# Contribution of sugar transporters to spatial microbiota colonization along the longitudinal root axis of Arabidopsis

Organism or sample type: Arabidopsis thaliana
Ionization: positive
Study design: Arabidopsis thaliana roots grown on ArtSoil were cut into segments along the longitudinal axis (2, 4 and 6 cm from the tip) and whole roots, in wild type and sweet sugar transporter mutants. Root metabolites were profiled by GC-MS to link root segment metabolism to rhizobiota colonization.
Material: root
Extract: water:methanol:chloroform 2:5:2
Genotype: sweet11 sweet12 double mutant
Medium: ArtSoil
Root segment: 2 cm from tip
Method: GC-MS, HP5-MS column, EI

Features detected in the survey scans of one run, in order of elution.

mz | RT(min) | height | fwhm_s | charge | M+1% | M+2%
332.1 | 15.10 | 1.3e4 | 2 | - | - | -
334.1 | 15.10 | 3.0e3 | 3 | - | - | -
345.1 | 15.10 | 1.9e3 | 4 | - | - | -
163.0 | 15.12 | 2.0e3 | 2 | - | - | -
205.1 | 15.13 | 8.7e3 | 4 | - | - | -
279.0 | 15.13 | 4.7e3 | 2 | - | - | -
400.0 | 15.13 | 4.6e3 | 2 | - | - | -
145.1 | 15.13 | 4.2e3 | 2 | - | - | -
193.0 | 15.13 | 3.8e3 | 2 | - | - | -
327.0 | 15.13 | 1.7e4 | 2 | 1 | 32 | 21
267.0 | 15.13 | 1.5e4 | 2 | 1 | 31 | 17
401.0 | 15.13 | 1.4e4 | 2 | 1 | 38 | 25
325.0 | 15.13 | 1.3e4 | 2 | 1 | 35 | -
475.0 | 15.13 | 1.1e4 | 2 | 1 | 45 | -
133.0 | 15.13 | 8.8e3 | 4 | - | - | -
459.0 | 15.13 | 6.9e3 | 2 | 1 | 44 | -
369.1 | 15.13 | 5.8e3 | 2 | 1 | 30 | 27
248.9 | 15.13 | 4.5e3 | 2 | 1 | 27 | -
250.9 | 15.13 | 3.4e3 | 2 | - | - | -
87.0 | 15.13 | 3.2e3 | 3 | - | - | -
487.1 | 15.13 | 2.9e3 | 2 | - | - | -
285.0 | 15.13 | 2.4e3 | 2 | 1 | 21 | 11
206.1 | 15.13 | 2.3e3 | 4 | - | - | -
535.0 | 15.13 | 2.0e3 | 2 | 1 | 47 | 21
192.0 | 15.13 | 2.0e3 | 2 | - | - | -
359.0 | 15.13 | 2.0e3 | 4 | - | - | -
461.0 | 15.13 | 1.7e4 | 2 | 1 | 42 | 29
399.0 | 15.13 | 1.0e4 | 2 | - | - | -
265.0 | 15.13 | 8.7e3 | 2 | - | - | -
191.0 | 15.13 | 7.1e3 | 3 | - | - | -
533.0 | 15.13 | 4.9e3 | 2 | 1 | 52 | -
385.0 | 15.13 | 4.0e3 | 2 | 1 | 42 | -
477.0 | 15.13 | 3.8e3 | 2 | 1 | 41 | 20
339.0 | 15.13 | 3.5e3 | 2 | - | - | -
266.0 | 15.13 | 3.0e3 | 2 | - | - | -
489.1 | 15.13 | 2.9e3 | 2 | - | - | -
382.9 | 15.13 | 2.8e3 | 2 | 1 | 32 | -
413.0 | 15.13 | 2.8e3 | 2 | - | - | -
322.9 | 15.13 | 2.5e3 | 2 | - | - | -
386.9 | 15.13 | 2.0e3 | 2 | 1 | 39 | 23
243.1 | 15.17 | 2.6e3 | 2 | - | - | -
169.0 | 15.17 | 2.4e3 | 2 | - | - | -
332.1 | 15.17 | 2.4e3 | 2 | - | - | -
361.1 | 15.17 | 7.5e3 | 2 | 1 | 30 | 20
129.0 | 15.17 | 4.3e3 | 3 | - | - | -
271.0 | 15.17 | 2.3e3 | 2 | 1 | 25 | 23
204.1 | 15.18 | 5.8e3 | 3 | - | - | -
170.0 | 15.18 | 1.9e3 | 2 | - | - | -
88.0 | 15.22 | 4.3e3 | 2 | - | - | -
101.0 | 15.23 | 3.3e3 | 3 | - | - | -
331.1 | 15.25 | 2.8e3 | 3 | - | - | -
227.0 | 15.29 | 2.9e3 | 2 | - | - | -
246.1 | 15.29 | 2.5e3 | 2 | - | - | -
292.1 | 15.32 | 3.6e3 | 3 | - | - | -
333.1 | 15.32 | 4.0e3 | 3 | - | - | -
332.1 | 15.33 | 3.0e3 | 2 | - | - | -
103.1 | 15.33 | 1.5e4 | 2 | 1 | 12 | -
361.2 | 15.33 | 1.0e4 | 2 | 1 | 33 | 17
231.1 | 15.33 | 7.7e3 | 2 | 1 | 27 | -
319.1 | 15.33 | 5.6e3 | 2 | 1 | 33 | 24
130.0 | 15.33 | 5.3e3 | 3 | - | - | -
190.1 | 15.33 | 5.1e3 | 2 | - | - | -
157.0 | 15.33 | 5.0e3 | 2 | - | - | -
221.0 | 15.33 | 4.0e3 | 2 | - | - | -
89.0 | 15.33 | 3.3e3 | 2 | - | - | -
229.1 | 15.33 | 2.7e3 | 2 | - | - | -
317.1 | 15.33 | 2.7e3 | 2 | - | - | -
145.0 | 15.33 | 2.3e3 | 3 | - | - | -
230.0 | 15.33 | 2.3e3 | 2 | - | - | -
161.0 | 15.33 | 2.1e3 | 2 | - | - | -
129.0 | 15.34 | 1.6e4 | 2 | - | - | -
189.0 | 15.34 | 1.6e4 | 2 | - | - | -
133.0 | 15.34 | 1.1e4 | 2 | - | - | -
117.0 | 15.34 | 8.5e3 | 2 | - | - | -
305.1 | 15.34 | 8.0e3 | 2 | 1 | 34 | 24
243.1 | 15.34 | 6.4e3 | 2 | - | - | -
203.1 | 15.34 | 6.1e3 | 2 | - | - | -
169.0 | 15.34 | 5.1e3 | 2 | - | - | -
435.2 | 15.34 | 5.0e3 | 2 | 1 | 38 | 20
291.1 | 15.34 | 4.3e3 | 2 | - | - | -
271.1 | 15.34 | 4.2e3 | 2 | 1 | 27 | 23
143.0 | 15.34 | 4.1e3 | 2 | - | - | -
101.0 | 15.34 | 3.3e3 | 2 | - | - | -
170.0 | 15.34 | 3.0e3 | 2 | - | - | -
244.1 | 15.34 | 2.7e3 | 2 | - | - | -
116.0 | 15.34 | 2.4e3 | 3 | - | - | -
245.1 | 15.34 | 2.3e3 | 2 | - | - | -
215.1 | 15.34 | 2.1e3 | 2 | - | - | -
345.1 | 15.34 | 4.0e3 | 2 | 1 | 35 | -
113.0 | 15.34 | 3.0e3 | 3 | - | - | -
331.1 | 15.34 | 2.4e3 | 3 | - | - | -
233.0 | 15.34 | 2.3e3 | 2 | 1 | 23 | 20
291.1 | 15.39 | 4.0e3 | 2 | - | - | -
247.1 | 15.39 | 2.2e3 | 3 | - | - | -
193.0 | 15.43 | 2.3e3 | 2 | - | - | -
235.0 | 15.43 | 2.0e3 | 2 | - | - | -
237.1 | 15.44 | 7.5e3 | 2 | 1 | 25 | 11
175.1 | 15.44 | 3.9e3 | 2 | 1 | 20 | -
161.0 | 15.44 | 3.3e3 | 2 | - | - | -
203.0 | 15.44 | 2.9e3 | 2 | - | - | -
382.2 | 15.44 | 2.5e3 | 2 | 1 | 42 | 17
333.1 | 15.44 | 4.4e3 | 2 | 1 | 28 | 22
277.1 | 15.44 | 2.9e3 | 2 | 1 | 26 | -
423.2 | 15.44 | 2.8e3 | 2 | 1 | 33 | 12
201.1 | 15.44 | 2.5e3 | 6 | - | - | -
279.1 | 15.44 | 2.1e3 | 2 | 1 | 24 | -
263.1 | 15.44 | 2.1e3 | 2 | - | - | -
348.2 | 15.44 | 4.1e3 | 2 | 1 | 27 | 18
211.0 | 15.46 | 7.4e3 | 2 | 1 | 19 | 16
243.0 | 15.46 | 5.1e3 | 2 | 1 | 25 | 23
340.1 | 15.46 | 3.6e3 | 1 | 1 | 35 | 14
329.0 | 15.49 | 2.6e3 | 2 | - | - | -
135.0 | 15.50 | 1.1e4 | 2 | 1 | 16 | 9
197.0 | 15.50 | 6.7e3 | 2 | 1 | 23 | -
480.1 | 15.50 | 3.0e3 | 2 | - | - | -
417.1 | 15.50 | 3.0e3 | 2 | 1 | 44 | 28
479.1 | 15.50 | 5.8e3 | 2 | - | - | -
145.0 | 15.51 | 3.5e3 | 3 | - | - | -
230.0 | 15.52 | 2.7e3 | 2 | - | - | -
116.0 | 15.53 | 7.6e3 | 2 | - | - | -
117.0 | 15.53 | 1.6e4 | 3 | 1 | 15 | -
161.1 | 15.53 | 4.2e3 | 2 | 1 | 20 | -
361.2 | 15.53 | 4.0e3 | 2 | - | - | -
101.0 | 15.53 | 3.8e3 | 3 | - | - | -
362.1 | 15.53 | 2.0e3 | 1 | - | - | -
286.2 | 15.54 | 9.3e3 | 2 | 1 | 26 | 10
291.1 | 15.55 | 3.4e3 | 2 | - | - | -
345.1 | 15.55 | 3.0e3 | 2 | - | - | -
220.0 | 15.55 | 2.3e3 | 2 | - | - | -
423.2 | 15.55 | 1.9e3 | 2 | - | - | -
103.0 | 15.55 | 1.7e4 | 3 | 1 | 12 | -
189.0 | 15.55 | 1.0e4 | 2 | - | - | -
307.1 | 15.55 | 9.3e3 | 2 | 1 | 28 | 13
277.1 | 15.55 | 9.0e3 | 2 | 1 | 30 | 20
204.1 | 15.55 | 8.2e3 | 3 | - | - | -
129.0 | 15.55 | 8.0e3 | 3 | - | - | -
433.2 | 15.55 | 7.6e3 | 2 | 1 | 42 | -
191.0 | 15.55 | 6.0e3 | 3 | - | - | -
435.2 | 15.55 | 5.8e3 | 2 | 1 | 36 | 18
157.0 | 15.55 | 5.6e3 | 2 | - | - | -
229.1 | 15.55 | 5.1e3 | 2 | - | - | -
143.0 | 15.55 | 5.0e3 | 2 | - | - | -
331.1 | 15.55 | 4.8e3 | 2 | 1 | 33 | -
190.0 | 15.55 | 2.6e3 | 2 | - | - | -
359.1 | 15.56 | 7.9e3 | 2 | 1 | 34 | -
245.1 | 15.56 | 2.9e3 | 2 | - | - | -
297.1 | 15.57 | 4.7e3 | 3 | 1 | 29 | -
221.1 | 15.58 | 9.1e3 | 3 | - | - | -
222.0 | 15.58 | 2.5e3 | 3 | - | - | -
295.1 | 15.58 | 5.2e3 | 3 | 1 | 27 | -
281.0 | 15.58 | 3.8e3 | 3 | - | - | -
369.1 | 15.58 | 2.0e3 | 2 | - | - | -
140.0 | 15.60 | 5.4e3 | 2 | - | - | -
246.1 | 15.61 | 3.4e3 | 1 | - | - | -
290.1 | 15.61 | 2.2e3 | 1 | - | - | -
102.0 | 15.63 | 2.5e3 | 2 | - | - | -
61.0 | 15.63 | 1.6e4 | 2 | 1 | 7 | -
154.1 | 15.63 | 6.4e3 | 2 | - | - | -
174.1 | 15.63 | 6.3e3 | 2 | - | - | -
115.0 | 15.63 | 6.3e3 | 2 | - | - | -
125.1 | 15.63 | 5.2e3 | 2 | - | - | -
91.0 | 15.63 | 5.1e3 | 2 | - | - | -
87.0 | 15.63 | 4.9e3 | 2 | - | - | -
182.1 | 15.63 | 4.2e3 | 2 | - | - | -
209.1 | 15.63 | 3.3e3 | 2 | - | - | -
168.1 | 15.63 | 2.7e3 | 2 | - | - | -
106.0 | 15.63 | 2.6e3 | 3 | - | - | -
231.1 | 15.63 | 2.2e3 | 2 | - | - | -
238.1 | 15.63 | 1.9e3 | 2 | - | - | -
72.1 | 15.64 | 1.7e4 | 2 | - | - | -
105.0 | 15.64 | 1.6e4 | 2 | - | - | -
111.1 | 15.64 | 1.6e4 | 2 | - | - | -
71.1 | 15.64 | 1.6e4 | 2 | - | - | -
84.1 | 15.64 | 1.6e4 | 2 | - | - | -
299.2 | 15.64 | 1.4e4 | 2 | 1 | 30 | 10
85.1 | 15.64 | 1.3e4 | 2 | - | - | -
89.0 | 15.64 | 1.2e4 | 2 | - | - | -
109.1 | 15.64 | 1.2e4 | 2 | - | - | -
99.1 | 15.64 | 1.2e4 | 2 | - | - | -
227.1 | 15.64 | 1.2e4 | 2 | 1 | 23 | -
188.1 | 15.64 | 1.1e4 | 2 | - | - | -
70.1 | 15.64 | 9.8e3 | 2 | - | - | -
112.1 | 15.64 | 9.8e3 | 2 | - | - | -
173.1 | 15.64 | 9.7e3 | 2 | - | - | -
215.1 | 15.64 | 9.7e3 | 2 | - | - | -
213.1 | 15.64 | 8.9e3 | 2 | 1 | 25 | -
283.2 | 15.64 | 8.7e3 | 2 | 1 | 24 | -
241.1 | 15.64 | 8.4e3 | 2 | 1 | 25 | -
199.1 | 15.64 | 8.2e3 | 2 | 1 | 23 | -
93.0 | 15.64 | 8.1e3 | 2 | - | - | -
135.1 | 15.64 | 7.7e3 | 2 | 1 | 16 | 30
157.1 | 15.64 | 7.6e3 | 2 | - | - | -
121.1 | 15.64 | 7.5e3 | 2 | 1 | 14 | -
195.1 | 15.64 | 7.2e3 | 2 | - | - | -
327.2 | 15.64 | 6.7e3 | 2 | - | - | -
96.1 | 15.64 | 6.4e3 | 2 | - | - | -
107.0 | 15.64 | 6.2e3 | 2 | - | - | -
230.1 | 15.64 | 6.0e3 | 2 | - | - | -
255.2 | 15.64 | 5.3e3 | 2 | - | - | -
82.1 | 15.64 | 5.2e3 | 2 | - | - | -
86.0 | 15.64 | 5.1e3 | 2 | - | - | -
68.1 | 15.64 | 5.1e3 | 2 | - | - | -
123.1 | 15.64 | 4.8e3 | 2 | - | - | -
311.2 | 15.64 | 4.5e3 | 2 | - | - | -
216.1 | 15.64 | 4.2e3 | 3 | - | - | -
155.0 | 15.64 | 3.5e3 | 2 | - | - | -
113.0 | 15.64 | 3.5e3 | 2 | - | - | -
139.1 | 15.64 | 3.5e3 | 2 | - | - | -
153.1 | 15.64 | 3.3e3 | 2 | - | - | -
110.1 | 15.64 | 3.0e3 | 2 | - | - | -
88.0 | 15.64 | 2.9e3 | 2 | - | - | -
141.1 | 15.64 | 2.9e3 | 2 | - | - | -
90.0 | 15.64 | 2.5e3 | 2 | - | - | -
163.0 | 15.64 | 2.2e3 | 2 | - | - | -
196.1 | 15.64 | 2.1e3 | 2 | - | - | -
181.1 | 15.64 | 2.0e3 | 2 | - | - | -
101.0 | 15.64 | 7.2e3 | 2 | - | - | -
142.0 | 15.64 | 2.9e3 | 3 | - | - | -
80.0 | 15.64 | 2.5e3 | 3 | - | - | -
297.2 | 15.64 | 2.2e3 | 2 | - | - | -
167.1 | 15.64 | 2.1e3 | 2 | - | - | -
94.1 | 15.64 | 2.1e3 | 2 | - | - | -
361.1 | 15.64 | 5.9e3 | 2 | - | - | -
169.0 | 15.64 | 2.9e3 | 2 | - | - | -
362.1 | 15.64 | 2.5e3 | 2 | - | - | -
282.1 | 15.70 | 6.4e3 | 2 | - | - | -
238.1 | 15.70 | 3.0e3 | 2 | - | - | -
293.1 | 15.70 | 2.4e3 | 2 | - | - | -
169.1 | 15.70 | 2.4e3 | 2 | - | - | -
333.1 | 15.71 | 7.3e3 | 2 | 1 | 33 | 20
292.1 | 15.71 | 6.5e3 | 2 | - | - | -
305.1 | 15.71 | 6.5e3 | 3 | - | - | -
205.1 | 15.71 | 4.7e3 | 4 | - | - | -
319.1 | 15.71 | 5.2e3 | 4 | 1 | 36 | 23
306.1 | 15.71 | 2.4e3 | 2 | - | - | -
307.1 | 15.71 | 2.1e3 | 2 | 1 | 26 | -
318.1 | 15.72 | 1.9e3 | 3 | - | - | -
201.1 | 15.73 | 2.4e3 | 2 | - | - | -
206.0 | 15.73 | 2.3e3 | 3 | - | - | -
234.0 | 15.74 | 4.8e3 | 2 | 1 | 22 | -
220.1 | 15.74 | 2.5e3 | 2 | - | - | -
264.0 | 15.74 | 2.5e3 | 2 | - | - | -
204.1 | 15.74 | 9.9e3 | 2 | - | - | -
289.1 | 15.87 | 2.2e3 | 2 | - | - | -
128.0 | 15.88 | 4.3e3 | 2 | - | - | -
156.1 | 15.88 | 1.2e4 | 2 | - | - | -
354.1 | 15.88 | 1.0e4 | 2 | 1 | 31 | 14
155.0 | 15.88 | 6.2e3 | 2 | - | - | -
157.0 | 15.88 | 2.8e3 | 2 | - | - | -
333.1 | 15.93 | 3.7e3 | 2 | 1 | 36 | 22
292.1 | 15.93 | 2.0e3 | 2 | - | - | -
74.1 | 15.94 | 9.4e3 | 3 | - | - | -
116.0 | 15.94 | 5.3e3 | 3 | - | - | -
132.0 | 15.94 | 3.4e3 | 4 | - | - | -
187.0 | 15.94 | 2.3e3 | 3 | - | - | -
242.0 | 15.94 | 2.1e3 | 3 | - | - | -
72.0 | 15.94 | 4.1e3 | 4 | - | - | -
115.0 | 15.94 | 3.4e3 | 3 | - | - | -
174.0 | 15.94 | 3.0e3 | 3 | - | - | -
102.0 | 15.94 | 2.7e3 | 3 | - | - | -
70.0 | 15.94 | 2.2e3 | 6 | - | - | -
175.0 | 15.94 | 2.0e3 | 3 | - | - | -
359.1 | 15.94 | 1.1e4 | 3 | 1 | 33 | 23
374.2 | 15.94 | 9.5e3 | 2 | 1 | 31 | 21
101.0 | 15.94 | 7.0e3 | 3 | - | - | -
173.0 | 15.94 | 5.3e3 | 3 | - | - | -
188.1 | 15.94 | 4.4e3 | 3 | - | - | -
172.1 | 15.94 | 3.9e3 | 2 | - | - | -
99.0 | 15.94 | 2.8e3 | 3 | - | - | -
143.0 | 15.94 | 2.7e3 | 4 | - | - | -
86.0 | 15.95 | 2.1e3 | 4 | - | - | -
71.0 | 15.95 | 2.1e3 | 3 | - | - | -
171.1 | 15.95 | 5.7e3 | 3 | - | - | -
129.0 | 16.00 | 9.5e3 | 2 | - | - | -
227.0 | 16.00 | 5.0e3 | 2 | 1 | 25 | -
202.0 | 16.00 | 4.0e3 | 2 | - | - | -
257.1 | 16.00 | 3.3e3 | 3 | - | - | -
213.0 | 16.00 | 2.4e3 | 2 | - | - | -
84.0 | 16.00 | 2.0e3 | 6 | - | - | -
186.0 | 16.00 | 3.5e3 | 2 | - | - | -
158.0 | 16.00 | 2.5e3 | 2 | - | - | -
233.1 | 16.01 | 2.8e3 | 2 | - | - | -
89.0 | 16.01 | 2.1e3 | 3 | - | - | -
383.1 | 16.01 | 4.1e3 | 2 | 1 | 35 | 21
187.0 | 16.02 | 7.0e3 | 2 | - | - | -
308.1 | 16.05 | 1.3e4 | 2 | 1 | 26 | 12
146.1 | 16.05 | 5.1e3 | 2 | - | - | -
437.2 | 16.06 | 2.4e3 | 10 | - | - | -
323.1 | 16.07 | 1.9e3 | 4 | - | - | -
262.0 | 16.08 | 2.0e3 | 5 | - | - | -
322.1 | 16.08 | 4.2e3 | 5 | - | - | -
319.1 | 16.09 | 6.5e3 | 6 | - | - | -
307.1 | 16.09 | 3.8e3 | 6 | - | - | -
229.0 | 16.09 | 2.3e3 | 4 | - | - | -
103.0 | 16.09 | 9.9e3 | 9 | 1 | 15 | -
331.1 | 16.09 | 2.7e3 | 4 | - | - | -
91.0 | 16.10 | 2.5e3 | 11 | - | - | -
119.0 | 16.10 | 2.2e3 | 9 | - | - | -
320.1 | 16.10 | 2.1e3 | 5 | - | - | -
205.1 | 16.10 | 9.1e3 | 7 | - | - | -
305.1 | 16.10 | 2.9e3 | 5 | - | - | -
249.0 | 16.10 | 2.0e3 | 6 | - | - | -
221.0 | 16.10 | 3.0e3 | 8 | - | - | -
231.0 | 16.10 | 2.1e3 | 3 | - | - | -
306.1 | 16.10 | 1.9e3 | 6 | - | - | -
169.0 | 16.11 | 4.6e3 | 2 | 1 | 22 | -
271.1 | 16.11 | 4.5e3 | 2 | 1 | 28 | 30
243.1 | 16.11 | 4.5e3 | 2 | 1 | 29 | -
191.1 | 16.12 | 9.1e3 | 3 | - | - | -
206.1 | 16.13 | 3.8e3 | 4 | - | - | -
192.0 | 16.13 | 2.3e3 | 3 | - | - | -
85.0 | 16.13 | 5.0e3 | 3 | - | - | -
319.1 | 16.17 | 2.2e3 | 2 | - | - | -
316.1 | 16.21 | 2.1e3 | 2 | - | - | -
456.2 | 16.24 | 8.4e3 | 2 | 1 | 45 | 24
177.0 | 16.24 | 5.8e3 | 2 | 1 | 22 | 22
161.0 | 16.24 | 5.3e3 | 2 | 1 | 21 | -
231.1 | 16.24 | 4.8e3 | 2 | - | - | -
382.1 | 16.24 | 3.3e3 | 2 | - | - | -
277.1 | 16.24 | 2.0e3 | 2 | - | - | -
201.0 | 16.24 | 2.0e3 | 2 | - | - | -
293.1 | 16.24 | 1.2e4 | 2 | 1 | 29 | -
441.2 | 16.24 | 9.6e3 | 2 | 1 | 45 | 25
189.1 | 16.24 | 9.0e3 | 2 | - | - | -
143.0 | 16.24 | 7.3e3 | 2 | 1 | 17 | -
292.1 | 16.24 | 7.2e3 | 2 | - | - | -
190.1 | 16.24 | 6.4e3 | 2 | - | - | -
243.1 | 16.24 | 6.1e3 | 2 | 1 | 26 | -
230.1 | 16.24 | 5.6e3 | 2 | - | - | -
215.0 | 16.24 | 3.4e3 | 2 | - | - | -
317.1 | 16.24 | 3.4e3 | 2 | - | - | -
406.2 | 16.24 | 3.0e3 | 2 | - | - | -
81.0 | 16.24 | 2.5e3 | 2 | - | - | -
407.1 | 16.24 | 2.0e3 | 2 | 1 | 42 | -
278.1 | 16.24 | 1.9e3 | 2 | - | - | -
393.2 | 16.25 | 1.7e4 | 2 | 1 | 41 | 23
507.3 | 16.25 | 1.3e4 | 2 | 1 | 48 | 29
206.1 | 16.25 | 8.1e3 | 3 | - | - | -
134.0 | 16.25 | 6.7e3 | 3 | - | - | -
203.0 | 16.25 | 4.8e3 | 2 | - | - | -
157.0 | 16.25 | 4.7e3 | 2 | - | - | -
135.0 | 16.25 | 4.0e3 | 2 | - | - | -
175.0 | 16.25 | 2.7e3 | 2 | - | - | -
331.1 | 16.25 | 2.7e3 | 2 | - | - | -
245.1 | 16.25 | 2.4e3 | 3 | - | - | -
119.0 | 16.25 | 2.4e3 | 4 | - | - | -
392.1 | 16.25 | 2.2e3 | 2 | - | - | -
229.1 | 16.25 | 2.0e3 | 2 | - | - | -
131.0 | 16.25 | 1.6e4 | 5 | - | - | -
369.1 | 16.25 | 1.0e4 | 3 | - | - | -
419.2 | 16.25 | 6.4e3 | 2 | 1 | 40 | 23
163.0 | 16.25 | 3.0e3 | 3 | - | - | -
271.1 | 16.25 | 2.5e3 | 2 | 1 | 29 | -
303.1 | 16.25 | 2.0e3 | 2 | - | - | -
156.0 | 16.25 | 1.9e3 | 4 | - | - | -
343.1 | 16.25 | 1.1e4 | 3 | 1 | 32 | 27
383.0 | 16.26 | 2.1e3 | 3 | - | - | -
87.0 | 16.26 | 3.4e3 | 4 | - | - | -
249.0 | 16.26 | 3.3e3 | 2 | - | - | -
327.0 | 16.26 | 1.6e4 | 2 | 1 | 28 | 24
504.1 | 16.26 | 1.4e4 | 2 | - | - | -
431.1 | 16.26 | 1.4e4 | 2 | - | - | -
325.0 | 16.26 | 1.1e4 | 2 | 1 | 37 | -
461.0 | 16.26 | 1.1e4 | 2 | 1 | 43 | -
399.0 | 16.26 | 9.3e3 | 2 | 1 | 37 | -
505.1 | 16.26 | 9.2e3 | 2 | 1 | 44 | -
417.1 | 16.26 | 9.1e3 | 2 | 1 | 31 | -
535.0 | 16.26 | 7.2e3 | 2 | 1 | 56 | -
489.1 | 16.26 | 6.4e3 | 2 | 1 | 46 | -
339.0 | 16.26 | 6.1e3 | 2 | - | - | -
279.0 | 16.26 | 6.1e3 | 2 | - | - | -
577.2 | 16.26 | 6.0e3 | 2 | 1 | 53 | -
475.0 | 16.26 | 5.3e3 | 2 | 1 | 42 | 29
145.0 | 16.26 | 4.9e3 | 3 | - | - | -
459.0 | 16.26 | 4.2e3 | 2 | 1 | 41 | -
384.9 | 16.26 | 3.6e3 | 2 | - | - | -
251.0 | 16.26 | 3.2e3 | 2 | - | - | -
370.1 | 16.26 | 3.2e3 | 3 | - | - | -
533.0 | 16.26 | 3.0e3 | 2 | 1 | 49 | -
323.0 | 16.26 | 2.7e3 | 3 | - | - | -
340.0 | 16.26 | 2.6e3 | 2 | - | - | -
519.0 | 16.26 | 2.5e3 | 2 | 1 | 53 | -
491.0 | 16.26 | 2.1e3 | 2 | 1 | 40 | 21
371.1 | 16.26 | 1.9e3 | 3 | - | - | -
463.0 | 16.27 | 3.3e3 | 2 | 1 | 42 | 13
537.0 | 16.27 | 2.5e3 | 2 | 1 | 42 | 22
579.2 | 16.27 | 2.5e3 | 2 | 1 | 40 | 22
473.0 | 16.27 | 2.4e3 | 2 | 1 | 51 | -
413.0 | 16.27 | 2.1e3 | 2 | - | - | -
353.0 | 16.27 | 2.1e3 | 2 | - | - | -
232.1 | 16.27 | 9.8e3 | 2 | - | - | -
233.1 | 16.27 | 2.8e3 | 2 | - | - | -
145.0 | 16.35 | 2.1e3 | 2 | - | - | -
327.2 | 16.36 | 5.9e3 | 2 | 1 | 27 | -
117.0 | 16.36 | 5.7e3 | 3 | - | - | -
132.0 | 16.36 | 4.0e3 | 2 | - | - | -
129.0 | 16.36 | 3.0e3 | 3 | - | - | -
205.1 | 16.44 | 9.5e3 | 2 | 1 | 23 | -
217.1 | 16.44 | 7.2e3 | 3 | - | - | -
262.0 | 16.44 | 1.9e3 | 2 | - | - | -
